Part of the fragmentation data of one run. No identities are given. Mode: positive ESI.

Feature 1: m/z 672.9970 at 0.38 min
672.992/82, 591.016/17, 590.993/9, 508.987/77, 344.983/100, 269.002/8, 262.984/18, 262.977/4

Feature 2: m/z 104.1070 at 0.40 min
104.103/100, 60.080/25, 59.904/1, 59.071/1, 58.065/14

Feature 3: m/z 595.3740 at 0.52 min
595.378/41, 578.124/10, 535.170/3, 414.958/6, 409.147/3, 256.962/8, 209.200/100

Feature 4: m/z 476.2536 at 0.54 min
89.117/17, 88.113/100

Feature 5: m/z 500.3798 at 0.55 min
500.378/28, 483.353/28, 401.182/17, 387.182/100, 349.254/16, 175.136/11, 114.093/9, 114.067/14, 100.115/4

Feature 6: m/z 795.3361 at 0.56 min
795.326/32, 409.198/3, 409.160/100

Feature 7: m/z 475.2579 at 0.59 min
431.029/6, 414.967/11, 414.947/11, 388.209/5, 354.941/5, 120.092/12, 89.116/21, 88.113/100, 88.073/8

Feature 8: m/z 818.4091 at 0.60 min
818.412/65, 432.237/97, 415.207/100, 404.204/22, 397.195/3, 387.180/21, 387.158/3, 281.136/12, 119.085/11, 105.072/3

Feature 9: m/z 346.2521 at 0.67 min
346.248/8, 329.085/9, 329.001/100, 263.986/3, 252.992/28, 251.000/17, 176.988/13, 174.990/26, 98.985/47, 80.977/5

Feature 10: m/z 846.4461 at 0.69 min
846.445/32, 432.259/9, 432.235/71, 415.214/100, 281.138/17, 135.085/4, 119.087/19

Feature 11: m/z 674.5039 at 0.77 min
674.503/100, 657.485/9, 657.465/3, 442.173/2, 175.131/3, 59.052/2

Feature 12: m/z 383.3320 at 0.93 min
383.335/46, 339.003/15, 322.988/100, 296.987/15, 256.958/18, 234.999/10, 218.940/26, 216.976/29, 202.952/6, 180.975/6, 172.988/9, 172.976/11, 158.928/7, 130.932/29

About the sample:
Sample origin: Rattus norvegicus
Material: lipid standards
Run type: standard
Method: positive mode
Dataset: Metabolomics Workbench ST000671 - GNPS - LCR/HCR rat mitochondrial study
